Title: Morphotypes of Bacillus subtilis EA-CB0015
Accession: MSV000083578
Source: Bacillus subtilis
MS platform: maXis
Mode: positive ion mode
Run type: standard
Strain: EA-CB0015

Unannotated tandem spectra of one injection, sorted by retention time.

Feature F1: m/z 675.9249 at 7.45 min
136.0758 100; 184.1052 10; 198.2213 50; 212.1035 36; 223.2086 14;
226.0829 13; 233.0900 17; 243.1055 15; 250.1196 17; 261.0871 21;
278.1131 25; 279.1176 10; 294.2813 34; 299.1361 12; 392.1490 10;
520.2155 10; 635.3852 10; 652.4036 16

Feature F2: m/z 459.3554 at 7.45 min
121.1083 7; 139.1092 5; 141.0889 5; 157.1383 6; 166.1185 7;
177.1026 59; 178.0831 8; 178.1171 8; 195.1059 5; 196.0952 83;
197.0945 16; 223.2078 6; 251.2020 5; 260.9032 5; 420.3468 5;
457.2925 6; 457.3509 41; 459.3513 100

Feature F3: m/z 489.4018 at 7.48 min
104.0738 1; 109.1015 1; 136.0712 1; 165.1033 1; 199.1725 1;
208.1305 6; 209.0739 1; 209.1246 1; 211.1559 1; 223.1018 1;
249.2326 1; 270.2830 1; 457.3094 1; 457.3741 13; 458.3790 7;
459.3740 1; 487.3693 1; 489.4019 100

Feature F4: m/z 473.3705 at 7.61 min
109.1058 3; 139.1186 2; 179.0528 2; 191.1160 70; 192.1013 7;
192.1183 9; 193.1188 2; 194.1157 3; 196.1694 3; 209.1263 8;
210.1104 60; 211.0645 2; 211.1133 5; 263.1167 2; 318.2426 2;
470.3620 2; 471.3326 2; 473.3710 100

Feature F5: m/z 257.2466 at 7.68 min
103.0789 65; 107.0854 76; 109.1056 98; 112.0874 79; 115.9704 71;
120.0792 75; 136.0820 53; 146.0753 61; 175.0948 100; 186.1812 65;
200.1930 70

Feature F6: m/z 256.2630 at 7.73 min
98.9744 5; 102.0925 9; 103.0978 6; 115.9667 8; 135.8708 4;
137.0980 7; 140.0698 4; 146.0937 5; 172.1560 5; 176.0950 9;
178.0555 4; 197.0756 5; 212.2354 7; 213.1160 5; 237.1124 4;
256.2629 100

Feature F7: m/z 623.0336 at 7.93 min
269.9370 7; 287.9504 7; 289.9429 11; 291.9370 6; 314.2303 7;
331.9530 11; 351.9616 9; 393.9705 28; 413.9744 19; 415.9746 11;
455.9869 24; 457.9771 7; 475.9920 23; 477.9901 39; 540.0051 99;
541.0103 13; 558.0163 37; 623.0327 100

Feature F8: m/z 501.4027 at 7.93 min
107.0879 8; 123.0831 8; 133.1032 7; 193.1896 6; 198.1426 6;
199.0929 6; 208.1725 7; 215.0401 6; 219.1456 78; 220.1304 12;
237.1542 7; 238.1370 19; 239.1459 9; 252.0961 6; 256.2650 9;
266.1656 7; 309.1161 7; 501.4036 100

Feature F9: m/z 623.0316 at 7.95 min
106.0504 7; 289.9421 8; 291.9348 6; 314.2282 7; 331.9544 15;
333.9480 6; 351.9605 10; 393.9704 27; 413.9775 14; 415.9722 14;
455.9859 23; 457.9855 8; 475.9952 29; 477.9889 42; 540.0071 100;
541.0045 13; 558.0168 39; 623.0341 93

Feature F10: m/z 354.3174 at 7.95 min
95.0352 11; 95.0821 5; 109.0423 7; 117.0785 5; 126.0671 6;
131.0964 11; 177.0873 6; 193.1008 6; 217.1947 6; 233.1113 5;
256.2575 6; 266.9858 5; 282.1649 5; 294.1387 5; 312.2537 5;
312.3258 100; 313.3302 14

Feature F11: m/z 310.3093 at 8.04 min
97.0668 14; 98.1097 17; 100.0757 15; 111.0816 38; 125.0973 16;
130.1262 15; 149.1323 23; 159.1161 16; 166.1612 13; 177.1614 20;
184.1727 15; 195.1405 13; 197.1387 16; 256.2594 21; 268.2944 33;
282.2834 16; 293.2840 17; 310.3077 100

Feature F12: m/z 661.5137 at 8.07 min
175.1487 3; 263.1896 2; 267.1946 3; 280.2603 3; 304.2655 3;
334.2055 3; 350.2347 14; 368.2399 100; 369.2051 3; 369.2442 14;
370.2510 2; 382.2502 3; 556.4703 3; 599.5191 3; 643.5004 2;
658.5220 3; 659.5203 3; 661.5149 25

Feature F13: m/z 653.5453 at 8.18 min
100.0738 8; 102.0568 16; 103.0569 6; 120.0674 100; 120.1184 5;
132.0680 5; 133.1029 7; 135.1152 7; 151.1527 7; 206.1445 6;
255.2343 5; 296.2542 8; 308.2617 5; 311.1547 5; 322.2380 5;
324.2539 12; 342.2614 97; 343.2664 25

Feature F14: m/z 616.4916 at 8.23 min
172.1369 3; 177.0881 3; 195.1002 3; 284.2664 3; 318.2355 8;
319.2215 29; 320.2549 46; 321.2580 9; 329.2383 5; 332.2196 6;
334.2325 15; 335.2396 5; 336.2504 5; 337.2603 4; 339.1745 3;
477.9994 3; 614.4832 4; 616.4886 100

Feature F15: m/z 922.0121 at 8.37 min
127.1070 5; 147.0931 5; 176.0907 8; 192.9567 5; 222.1515 5;
233.1117 5; 249.2190 6; 252.2279 5; 263.2373 5; 271.1361 5;
284.8175 11; 285.8138 5; 294.2869 7; 387.2945 5; 437.4068 6;
578.5020 5; 618.4901 6; 922.0095 100

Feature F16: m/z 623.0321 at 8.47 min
269.9347 8; 289.9409 9; 291.9344 6; 331.9516 14; 351.9563 11;
353.9528 6; 393.9700 28; 395.9651 7; 413.9785 15; 415.9720 19;
455.9857 25; 457.9814 6; 475.9930 25; 477.9896 38; 540.0076 100;
541.0076 17; 558.0157 37; 623.0329 89

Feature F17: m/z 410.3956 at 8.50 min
108.0565 5; 123.1183 6; 140.1125 4; 140.1453 26; 156.1557 6;
158.1540 6; 172.1717 50; 173.1329 6; 173.1740 14; 175.1851 4;
203.1059 4; 256.2582 10; 263.1957 5; 270.2808 9; 279.2055 5;
295.2636 4; 375.0205 6; 410.3965 100

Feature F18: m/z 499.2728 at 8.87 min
105.0650 9; 119.0850 7; 123.1140 9; 135.1189 12; 182.0854 7;
193.1275 8; 195.0677 7; 204.1865 8; 243.2087 12; 260.2264 13;
261.2401 7; 262.2512 12; 264.2775 8; 292.1075 7; 366.3772 7;
435.4044 7; 444.4160 8; 499.2753 100

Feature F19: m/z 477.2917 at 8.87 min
147.1168 11; 177.0089 7; 252.9941 2; 253.0411 100; 254.0450 14;
255.0447 2; 271.0600 3; 294.0708 4; 307.1058 2; 309.1032 56;
310.1113 15; 327.1086 2; 364.1751 2; 365.1682 22; 366.1680 8;
367.1678 2; 422.2382 2; 475.2803 2

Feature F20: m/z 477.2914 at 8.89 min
105.0728 5; 115.0782 5; 147.1177 25; 148.1236 10; 194.0903 5;
195.0316 6; 240.2326 9; 253.0406 100; 254.0398 18; 271.0518 6;
305.1757 5; 307.1139 5; 309.1054 64; 310.1153 5; 327.1210 6;
365.1667 23; 366.1663 6; 457.3002 5

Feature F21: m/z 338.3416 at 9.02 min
109.0982 43; 111.0807 47; 117.0666 47; 121.0625 39; 121.1034 45;
133.1056 41; 135.1178 39; 143.1241 50; 149.1278 63; 151.1391 56;
153.1238 47; 157.1878 43; 159.1204 48; 176.1126 59; 233.1190 39;
296.3295 45; 304.3034 88; 321.3117 100

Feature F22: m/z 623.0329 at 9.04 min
287.9479 8; 289.9415 7; 290.9243 7; 331.9533 13; 351.9618 12;
391.9750 6; 393.9709 30; 395.9649 7; 413.9738 18; 415.9713 12;
455.9883 19; 457.9807 8; 475.9926 22; 477.9897 46; 540.0061 100;
541.0108 17; 558.0162 37; 623.0298 96

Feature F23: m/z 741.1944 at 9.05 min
149.0433 13; 167.0541 73; 225.0465 26; 239.0966 18; 262.2471 13;
281.0491 12; 285.0056 15; 299.0598 100; 300.0556 19; 301.0645 16;
303.0199 17; 341.0128 12; 344.9760 21; 355.0689 13; 359.0266 51;
360.0328 15; 361.0276 11; 415.0349 25

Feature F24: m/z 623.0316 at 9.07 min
247.9309 5; 289.9438 5; 329.9593 5; 331.9527 13; 351.9583 9;
353.9528 6; 393.9695 22; 413.9751 15; 415.9709 12; 455.9864 17;
457.9828 6; 475.9943 23; 477.9873 39; 540.0049 100; 541.0092 15;
558.0197 32; 559.0168 6; 623.0320 89

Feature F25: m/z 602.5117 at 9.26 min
109.1002 1; 113.0992 1; 172.1742 1; 256.2643 2; 264.2316 1;
276.2439 1; 316.2283 1; 318.2405 2; 320.2545 76; 321.2102 1;
321.2585 19; 322.2658 3; 364.1480 1; 542.4940 1; 569.4238 1;
599.4887 2; 600.5011 2; 602.5115 100

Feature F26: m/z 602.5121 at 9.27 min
124.0871 5; 149.1239 4; 190.9029 5; 194.2038 3; 256.2621 3;
265.1031 5; 280.2585 4; 294.2870 5; 302.2514 4; 318.2400 10;
319.2464 4; 320.2529 81; 321.2586 21; 437.1866 3; 557.4995 4;
599.5026 7; 600.4930 7; 602.5136 100

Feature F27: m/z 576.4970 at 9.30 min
106.0482 3; 111.1177 3; 113.0598 3; 151.1135 5; 194.1120 3;
203.1827 5; 238.2129 4; 245.2223 6; 266.2457 8; 284.2880 5;
320.2061 5; 320.2554 82; 321.2578 14; 322.2537 3; 361.1552 3;
574.4854 3; 574.5223 4; 576.4979 100

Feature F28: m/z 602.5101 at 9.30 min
97.0686 5; 123.1161 5; 165.1238 5; 256.2576 8; 266.2574 5;
275.1667 5; 279.2285 6; 280.2620 6; 318.2364 10; 320.2123 7;
320.2552 74; 321.2573 20; 334.2282 5; 344.2745 5; 502.3723 5;
544.4980 5; 600.5212 6; 602.5112 100

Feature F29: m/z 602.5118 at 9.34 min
194.1159 1; 266.2510 1; 292.2687 1; 320.2550 69; 321.2599 12;
322.2727 2; 599.5083 1; 600.4961 1; 602.5107 100

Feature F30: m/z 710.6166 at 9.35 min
109.0912 7; 123.1048 6; 190.9038 8; 263.2331 7; 280.2589 12;
295.1382 10; 325.2749 10; 341.3027 6; 429.3456 24; 457.3028 8;
457.3770 28; 544.4991 6; 607.3939 7; 651.2204 8; 667.2421 12;
668.2418 9; 669.2405 9; 710.6205 100

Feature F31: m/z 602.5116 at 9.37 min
124.0841 3; 190.8999 4; 194.1120 5; 209.0778 3; 263.1949 2;
264.2722 2; 266.2473 4; 267.1260 2; 292.2656 4; 318.2377 3;
320.2565 58; 321.2605 17; 493.0124 2; 545.4600 3; 599.4760 2;
599.5139 3; 600.5066 4; 602.5124 100

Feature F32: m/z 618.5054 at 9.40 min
168.1735 8; 256.2614 11; 266.2840 84; 267.2908 11; 269.9376 10;
289.9417 11; 291.9411 9; 331.9531 18; 353.9544 10; 393.9672 24;
413.9737 14; 415.9722 18; 455.9805 28; 475.9938 25; 477.9902 59;
504.5140 36; 540.0054 100; 558.0185 24

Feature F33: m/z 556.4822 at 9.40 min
95.0830 8; 123.1214 6; 142.1649 9; 163.1452 10; 168.1756 7;
194.1910 6; 256.2677 10; 264.2658 79; 265.2720 14; 266.2844 10;
280.2570 12; 282.2805 100; 283.2839 21; 408.4153 6; 502.5032 17;
503.4963 12; 520.5038 6; 521.5012 9

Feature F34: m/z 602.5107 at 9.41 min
95.0886 3; 109.0991 2; 124.0823 3; 126.1298 3; 165.0942 3;
181.0833 3; 194.1190 3; 214.2233 3; 318.2386 3; 320.2530 100;
321.2581 17; 322.2645 4; 544.4974 3; 599.4879 3; 600.4028 3;
600.5036 4; 600.5726 3; 602.5106 96

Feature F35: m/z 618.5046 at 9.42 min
95.0893 9; 109.1010 5; 123.1172 5; 256.2628 11; 266.2835 100;
267.2871 20; 331.9521 6; 353.9562 7; 393.9704 17; 413.9736 7;
415.9749 11; 455.9860 16; 475.9947 12; 477.9861 30; 504.5143 46;
505.5174 18; 540.0063 63; 558.0201 17

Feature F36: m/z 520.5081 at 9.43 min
97.1037 4; 109.1023 7; 121.1006 6; 149.1330 4; 156.1375 27;
256.2613 6; 266.2824 35; 267.2835 7; 268.2976 100; 269.3019 16;
280.2631 44; 281.2632 8; 282.2786 79; 283.2780 15; 504.5103 28;
505.5168 6; 518.4918 4; 520.5075 10

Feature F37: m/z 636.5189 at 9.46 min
123.1166 5; 142.1574 11; 182.1902 6; 239.2378 9; 256.2632 8;
264.2677 7; 266.2841 45; 267.2841 8; 282.2797 10; 284.2933 100;
285.2962 24; 294.2775 6; 394.4033 5; 504.5139 30; 505.5139 13;
506.5200 4; 522.5239 16; 523.5242 5

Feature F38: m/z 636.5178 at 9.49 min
95.0900 3; 142.1624 4; 158.1587 4; 239.2292 3; 256.2614 5;
264.2653 4; 266.2819 40; 267.2870 6; 282.2788 8; 284.2948 100;
285.2986 20; 396.3793 3; 397.3897 3; 408.4113 3; 504.5111 12;
505.5174 9; 522.5208 13; 523.5332 6

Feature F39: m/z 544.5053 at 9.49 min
107.0913 3; 111.0823 3; 181.0824 4; 209.0701 3; 223.0997 4;
251.0833 3; 252.2639 4; 254.2495 4; 256.2636 6; 264.2672 4;
274.2746 9; 275.2752 9; 285.3046 4; 302.3019 4; 503.2941 4;
541.4675 5; 542.4894 35; 544.5037 100

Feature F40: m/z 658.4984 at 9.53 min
123.0428 2; 142.1602 2; 174.0913 2; 197.0787 2; 206.0877 2;
251.1291 1; 266.1540 1; 266.2617 2; 267.1243 3; 282.2750 1;
376.3180 1; 544.5060 100; 545.5085 33; 546.5062 6; 547.5185 3;
602.3039 1; 656.6332 1; 658.5001 10

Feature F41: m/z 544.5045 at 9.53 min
102.0993 2; 123.0436 3; 147.1212 3; 149.1374 5; 194.1246 2;
252.2720 2; 256.2643 2; 267.1230 3; 274.2730 18; 275.2818 8;
302.2974 3; 305.2019 2; 315.1492 2; 362.3356 2; 378.1544 3;
542.4315 8; 542.4868 58; 544.5027 100

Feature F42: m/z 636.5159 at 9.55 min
109.1041 2; 123.1169 2; 141.1271 2; 142.1592 3; 239.2370 2;
256.2587 2; 266.2845 26; 267.2873 8; 268.3116 2; 284.2941 100;
285.2974 23; 286.3023 2; 310.3123 1; 380.3960 2; 504.5113 11;
505.5161 5; 522.5204 9; 523.5203 3

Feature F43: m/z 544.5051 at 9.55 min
111.1234 2; 122.0706 1; 123.0895 2; 184.9031 2; 189.1334 1;
223.0903 1; 242.9138 2; 263.1551 1; 274.2682 6; 275.2775 2;
278.7949 1; 311.2854 2; 453.1354 1; 527.5057 1; 541.4888 2;
542.4205 3; 542.4879 49; 544.5054 100

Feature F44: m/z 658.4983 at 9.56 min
123.1171 4; 128.1447 4; 140.1145 5; 147.1235 4; 179.1669 4;
181.0989 4; 195.1110 5; 207.0896 3; 263.1693 4; 271.1136 4;
362.3288 6; 460.3049 6; 544.5054 100; 545.4193 5; 545.5078 45;
546.5106 10; 655.4668 4; 655.5879 5

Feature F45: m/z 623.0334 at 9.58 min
266.2841 6; 284.2942 8; 287.9489 8; 289.9407 8; 331.9504 9;
351.9662 13; 353.9569 6; 393.9704 23; 413.9753 17; 415.9773 10;
455.9839 18; 457.9845 7; 475.9920 18; 477.9892 36; 540.0076 100;
541.0072 8; 558.0183 26; 623.0330 86

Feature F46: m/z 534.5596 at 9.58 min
149.0444 10; 167.0563 29; 225.0386 8; 239.0897 11; 256.2598 15;
268.3043 8; 281.0504 12; 282.2817 9; 283.0296 7; 296.3293 100;
297.3320 28; 298.2751 11; 299.0623 80; 300.0609 16; 344.9743 21;
359.0278 7; 415.0385 7; 534.5607 64

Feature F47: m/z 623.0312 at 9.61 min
247.9319 7; 284.2915 24; 285.2969 10; 289.9403 7; 291.9359 8;
331.9525 13; 351.9566 10; 393.9691 27; 413.9760 17; 415.9756 13;
455.9880 34; 457.9821 8; 475.9904 31; 477.9883 35; 540.0072 87;
541.0125 19; 558.0157 36; 623.0312 100

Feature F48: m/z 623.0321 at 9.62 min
269.9369 7; 284.2930 27; 289.9365 6; 291.9383 7; 331.9512 10;
351.9583 8; 391.9746 8; 393.9702 18; 413.9770 16; 415.9743 13;
455.9875 19; 475.9928 17; 477.9904 40; 522.5157 7; 540.0067 92;
541.0122 14; 558.0151 29; 623.0346 100

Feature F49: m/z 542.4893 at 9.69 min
98.0760 2; 123.0811 7; 209.0801 3; 237.1126 2; 256.2686 6;
274.2760 18; 275.2746 4; 278.2509 3; 282.2793 3; 284.2640 4;
284.2905 3; 317.1740 2; 363.2085 2; 369.0940 2; 395.2670 3;
540.4794 3; 540.5516 5; 542.4858 100

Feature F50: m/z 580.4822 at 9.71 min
211.2029 8; 212.2189 2; 228.2295 3; 240.2320 6; 241.2316 3;
265.2518 6; 266.2477 3; 268.2782 3; 282.2813 3; 294.2760 14;
295.2848 6; 534.5638 5; 535.5651 3; 542.4904 3; 544.5048 100;
545.5063 30; 546.5139 10; 577.5336 5

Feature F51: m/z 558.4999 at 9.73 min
95.0870 5; 97.1028 3; 109.1036 5; 123.1156 5; 182.1894 4;
196.2046 3; 239.2369 6; 256.2630 9; 266.2834 100; 267.2863 18;
268.2909 3; 284.2944 93; 285.2962 16; 504.5127 46; 505.5167 16;
522.5245 6; 540.4892 12; 542.4880 4

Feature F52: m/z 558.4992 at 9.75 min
95.0855 5; 109.1015 6; 123.1159 4; 155.1416 3; 196.2041 3;
239.2351 8; 256.2633 13; 266.2836 100; 267.2870 26; 284.2933 91;
285.2973 17; 504.5131 45; 505.5151 15; 522.5242 6; 523.5187 4;
540.4880 9; 541.4930 4; 542.4956 3

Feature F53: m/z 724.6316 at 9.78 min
162.9526 2; 166.0914 2; 166.1097 2; 181.0889 2; 184.1286 2;
219.1053 2; 311.2937 2; 313.2667 3; 338.1346 2; 393.3326 1;
443.3606 31; 444.3657 10; 495.2765 2; 556.5428 2; 569.3979 2;
685.4320 3; 686.4342 2; 724.6331 100

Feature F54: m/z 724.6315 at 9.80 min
119.0893 5; 157.1369 5; 179.1092 4; 214.1060 4; 280.2602 4;
312.3267 8; 314.2772 4; 410.4013 6; 443.3609 28; 444.3584 13;
495.2641 9; 501.5106 4; 504.5091 4; 544.5135 4; 585.4516 7;
685.4274 15; 721.4843 6; 724.6362 100

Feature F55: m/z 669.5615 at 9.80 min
121.1060 5; 133.9962 6; 163.0985 7; 251.0864 6; 283.2593 6;
284.2967 5; 305.1146 5; 311.2963 9; 316.2671 9; 321.1379 7;
322.1281 6; 323.1548 5; 388.2904 89; 389.2596 6; 389.3025 19;
467.2324 6; 504.5096 6; 669.5625 100

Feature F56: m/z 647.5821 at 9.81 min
109.1033 8; 114.0943 8; 123.1189 11; 184.1702 10; 247.2499 10;
265.2511 22; 267.1241 10; 277.2560 14; 282.2757 15; 283.2527 8;
283.2841 8; 292.2701 8; 294.2759 100; 295.2870 16; 319.2252 8;
320.2536 32; 337.2786 8; 363.2651 9

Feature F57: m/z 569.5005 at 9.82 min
123.0416 3; 125.1011 2; 133.0990 2; 153.0551 2; 161.1357 2;
195.0612 2; 203.1055 2; 209.1249 2; 224.1978 2; 265.2813 2;
274.2715 49; 275.2784 8; 280.1655 2; 282.2753 4; 284.2875 8;
285.2944 5; 293.2076 2; 569.5012 100

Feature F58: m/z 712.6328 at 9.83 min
132.0884 3; 167.0368 3; 205.1167 4; 283.2610 4; 311.2974 4;
430.2899 3; 431.3619 23; 432.3214 3; 432.3611 6; 434.3445 3;
435.3958 5; 457.3797 23; 458.3818 7; 459.3858 3; 709.6625 16;
710.6060 7; 710.6644 8; 712.6343 100

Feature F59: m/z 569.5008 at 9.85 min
95.0646 7; 163.0783 7; 191.0698 7; 193.2031 7; 209.0769 7;
221.1151 9; 235.1303 10; 274.2434 13; 274.2740 93; 275.2780 29;
281.2881 6; 282.2729 8; 283.2811 7; 284.2931 58; 285.2963 17;
522.5262 14; 567.5560 9; 569.4988 100

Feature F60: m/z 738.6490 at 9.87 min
165.1228 1; 219.0370 1; 221.0307 1; 277.0425 1; 299.1829 1;
313.9422 1; 323.1866 1; 449.2304 1; 457.3757 26; 458.3773 6;
500.4799 1; 569.2723 1; 669.5707 1; 684.5877 1; 695.5273 1;
736.5622 1; 736.6329 1; 738.6479 100
